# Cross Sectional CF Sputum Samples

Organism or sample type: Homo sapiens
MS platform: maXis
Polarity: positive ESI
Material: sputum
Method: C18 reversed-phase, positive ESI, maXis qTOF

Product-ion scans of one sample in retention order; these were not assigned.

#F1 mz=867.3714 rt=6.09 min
453.1674 (1000)
454.1708 (238)
455.1693 (114)

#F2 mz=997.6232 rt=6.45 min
104.1074 (208)
164.0039 (114)
184.0736 (256)
437.1970 (126)
478.2955 (189)
500.2733 (108)
520.3395 (1000)
521.3401 (241)
542.3249 (171)
582.3046 (125)

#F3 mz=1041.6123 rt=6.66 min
104.1070 (120)
184.0721 (143)
339.2848 (569)
459.2462 (174)
496.3395 (171)
497.3498 (188)
518.3194 (1000)
519.3192 (463)
520.3337 (218)
524.2994 (115)

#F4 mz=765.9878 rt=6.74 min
86.0982 (56)
104.1091 (294)
184.0713 (62)
459.2500 (91)
496.3424 (57)
497.3466 (74)
518.3216 (1000)
519.3232 (296)
520.3395 (56)
763.4952 (70)

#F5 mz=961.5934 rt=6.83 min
184.0726 (402)
339.2878 (372)
438.2952 (895)
439.2963 (217)
462.2937 (256)
480.3046 (723)
481.3087 (316)
522.3546 (1000)
523.3555 (376)
524.2906 (129)

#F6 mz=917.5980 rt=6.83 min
284.2953 (106)
339.2878 (477)
340.2924 (130)
438.2928 (515)
439.2956 (102)
462.2972 (322)
480.3057 (1000)
481.3119 (400)
482.3108 (150)
544.3335 (122)

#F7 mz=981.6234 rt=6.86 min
496.3374 (111)
502.2884 (80)
522.3491 (134)
523.3526 (96)
544.3345 (1000)
545.3389 (450)
546.2781 (146)
546.3386 (61)
546.3860 (52)
547.2838 (76)

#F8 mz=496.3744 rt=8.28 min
155.0108 (200)
177.1148 (129)
184.0662 (227)
322.3472 (1000)
323.3472 (397)
324.3411 (124)
340.3539 (354)
341.3629 (145)
420.3152 (125)
494.5662 (288)

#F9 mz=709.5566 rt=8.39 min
124.9963 (207)
184.0729 (1000)
186.0818 (135)
349.2098 (172)
353.2643 (994)
354.2666 (405)
355.2772 (183)
379.2812 (898)
380.2831 (322)
381.2824 (194)

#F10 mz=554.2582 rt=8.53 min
119.0892 (85)
133.0565 (84)
215.0393 (74)
419.1810 (305)
419.2608 (72)
420.1897 (112)
495.3274 (69)
497.2893 (84)
506.0206 (75)
554.2585 (1000)

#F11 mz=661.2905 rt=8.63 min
184.0417 (54)
184.0713 (54)
338.1136 (61)
350.2979 (55)
581.2352 (57)
637.3044 (124)
637.4001 (68)
638.3094 (74)
659.2883 (1000)
661.2943 (124)

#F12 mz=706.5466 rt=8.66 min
111.1116 (94)
135.0152 (84)
184.0726 (1000)
186.0832 (110)
192.9465 (87)
270.7719 (97)
340.2924 (91)
504.5151 (86)
530.3014 (110)
704.5124 (90)

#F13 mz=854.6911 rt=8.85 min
107.9762 (89)
145.0466 (89)
146.9798 (98)
168.0715 (91)
184.0726 (1000)
186.0751 (173)
187.0689 (89)
326.0171 (98)
559.4542 (91)
850.6750 (135)

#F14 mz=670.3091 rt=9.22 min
184.0718 (519)
264.2701 (278)
329.1029 (224)
541.1549 (378)
543.1674 (146)
597.2218 (546)
598.2231 (228)
653.2847 (1000)
654.2846 (281)
655.2944 (159)

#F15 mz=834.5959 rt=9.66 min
146.9797 (284)
184.0728 (1000)
202.0222 (205)
213.1050 (295)
402.1631 (202)
492.4754 (199)
768.5826 (316)
772.5640 (211)
776.5166 (216)
834.5880 (228)

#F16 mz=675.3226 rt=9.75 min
84.0429 (150)
98.9618 (150)
184.0731 (241)
210.0405 (188)
225.9999 (148)
282.2859 (170)
292.2860 (145)
359.1563 (175)
409.2232 (148)
675.3224 (1000)

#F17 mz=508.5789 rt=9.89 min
89.0560 (131)
135.0012 (141)
213.0123 (148)
254.2408 (133)
256.2944 (133)
288.9440 (148)
342.1081 (131)
414.1838 (139)
492.5573 (274)
508.5767 (1000)

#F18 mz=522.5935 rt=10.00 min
111.1199 (103)
221.1395 (98)
240.0634 (105)
287.2365 (95)
322.1909 (109)
345.2294 (95)
360.7810 (111)
461.3756 (95)
520.5734 (161)
522.5912 (1000)

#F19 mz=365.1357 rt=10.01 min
133.0587 (716)
156.1345 (1000)
184.8863 (593)
185.9827 (778)
219.1280 (802)
257.8931 (679)
296.1453 (667)
312.1121 (519)
347.1527 (704)
363.2739 (926)

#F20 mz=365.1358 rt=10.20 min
172.8131 (806)
183.0396 (746)
184.8904 (1000)
213.1023 (731)
237.1465 (970)
258.1520 (836)
298.0748 (970)
305.1418 (806)
322.1591 (672)
345.8543 (716)

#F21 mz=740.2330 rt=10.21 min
184.0720 (499)
215.1612 (138)
442.9243 (142)
471.8696 (136)
509.8993 (144)
679.4674 (205)
699.2070 (1000)
700.2008 (184)
701.2131 (459)
702.2038 (413)

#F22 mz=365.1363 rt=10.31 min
146.0709 (1000)
156.1373 (580)
183.0586 (802)
184.8876 (716)
196.0463 (741)
200.8630 (556)
265.1073 (629)
268.0512 (691)
284.3006 (642)
319.1551 (729)

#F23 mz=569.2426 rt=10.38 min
142.9407 (149)
164.9202 (1000)
167.1912 (102)
175.0861 (102)
203.1909 (107)
243.2248 (108)
252.1978 (100)
311.3050 (103)
521.5706 (119)
566.5670 (111)

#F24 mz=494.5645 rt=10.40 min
148.0083 (88)
151.1475 (93)
153.0845 (92)
176.0318 (82)
185.8934 (84)
188.1090 (92)
322.3518 (82)
367.2215 (89)
381.0870 (93)
494.5636 (1000)

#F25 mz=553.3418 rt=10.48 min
201.8892 (140)
309.2729 (153)
441.2118 (487)
442.2087 (136)
497.2788 (1000)
497.3568 (162)
498.2875 (368)
517.2476 (131)
550.6255 (325)
551.6271 (140)

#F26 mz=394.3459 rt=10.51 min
90.9779 (120)
104.0079 (105)
134.0956 (421)
200.0015 (101)
231.0995 (141)
244.1217 (179)
322.2460 (109)
350.2750 (135)
355.2483 (196)
394.3429 (1000)

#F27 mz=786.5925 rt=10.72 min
146.9807 (236)
170.1600 (158)
176.0657 (139)
184.0721 (1000)
226.9430 (141)
242.8556 (158)
384.7466 (139)
530.6664 (139)
578.5194 (193)
786.5845 (206)

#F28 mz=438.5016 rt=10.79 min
80.9480 (135)
105.0014 (129)
135.0024 (141)
138.9046 (129)
152.9587 (131)
154.9863 (157)
176.0616 (165)
233.0949 (139)
337.1717 (143)
438.4992 (1000)

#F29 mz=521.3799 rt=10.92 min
90.9766 (820)
127.1132 (887)
158.9563 (507)
198.8585 (653)
233.0251 (540)
327.2537 (760)
343.7973 (527)
360.1164 (540)
377.2603 (874)
521.3859 (1000)

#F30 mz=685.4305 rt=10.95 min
87.0468 (163)
189.0885 (143)
216.9268 (143)
224.8750 (163)
342.7732 (143)
344.8484 (157)
393.2032 (174)
435.1353 (137)
613.3396 (152)
685.4371 (1000)

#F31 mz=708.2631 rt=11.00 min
113.1304 (145)
185.0787 (133)
551.3373 (200)
607.4124 (165)
608.3896 (200)
667.2362 (1000)
667.3334 (146)
668.2399 (228)
669.2365 (485)
670.2336 (150)

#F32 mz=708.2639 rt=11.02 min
184.0708 (90)
433.1240 (100)
651.1985 (83)
667.2357 (1000)
668.2386 (423)
669.2367 (549)
670.2389 (177)
671.2073 (117)
671.2565 (91)
685.2542 (145)

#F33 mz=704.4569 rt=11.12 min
119.0880 (118)
120.0881 (198)
177.1093 (151)
184.0723 (194)
216.9230 (93)
371.1665 (91)
667.2394 (283)
668.2392 (94)
685.2402 (108)
704.4576 (1000)

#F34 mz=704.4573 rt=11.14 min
87.0415 (241)
120.0846 (308)
184.0723 (555)
226.9519 (227)
338.9461 (207)
344.8715 (193)
451.1637 (193)
485.1819 (191)
669.2189 (230)
704.4537 (1000)

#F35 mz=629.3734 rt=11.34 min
71.9856 (126)
107.9658 (117)
131.0213 (126)
179.8850 (121)
208.8893 (139)
284.0685 (134)
293.9738 (169)
368.0562 (143)
437.0545 (122)
629.3756 (1000)

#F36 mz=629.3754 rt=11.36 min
133.0914 (63)
222.8869 (61)
226.9487 (56)
233.0294 (62)
268.8497 (57)
334.9770 (58)
379.8823 (60)
497.2726 (93)
558.4830 (61)
629.3722 (1000)

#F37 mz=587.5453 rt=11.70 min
79.0543 (110)
90.9765 (167)
216.9249 (151)
218.9334 (104)
226.8425 (121)
226.9482 (157)
346.9891 (102)
532.6140 (102)
559.8992 (115)
587.5459 (1000)

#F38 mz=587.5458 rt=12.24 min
82.9454 (89)
158.9637 (63)
200.8564 (63)
226.9502 (112)
233.0237 (91)
263.9582 (64)
270.2709 (63)
323.9230 (62)
428.9083 (64)
587.5483 (1000)

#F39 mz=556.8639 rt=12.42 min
158.9610 (500)
176.0727 (406)
184.8877 (602)
198.8620 (567)
216.9203 (1000)
226.9539 (432)
230.9790 (426)
233.0213 (459)
378.9985 (473)
508.5413 (534)

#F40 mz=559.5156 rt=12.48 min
55.9597 (164)
127.1095 (147)
175.1305 (138)
208.8860 (140)
226.9500 (197)
361.0563 (159)
375.9731 (140)
499.6096 (166)
519.4834 (147)
559.5131 (1000)

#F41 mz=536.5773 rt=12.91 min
134.0164 (154)
175.0567 (192)
177.0058 (156)
185.8901 (161)
198.8595 (189)
282.2759 (1000)
283.2807 (357)
284.2830 (260)
299.2990 (184)
536.5810 (463)

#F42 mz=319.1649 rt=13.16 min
107.0608 (151)
212.1046 (120)
213.1144 (590)
236.0982 (157)
237.1090 (155)
261.1107 (133)
262.1177 (126)
278.1429 (179)
302.1380 (112)
319.1649 (1000)

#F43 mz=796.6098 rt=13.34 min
82.9564 (89)
89.0334 (89)
90.9759 (91)
171.8003 (117)
184.0727 (1000)
185.0793 (162)
207.9964 (104)
250.9961 (94)
657.6136 (91)
740.5450 (95)
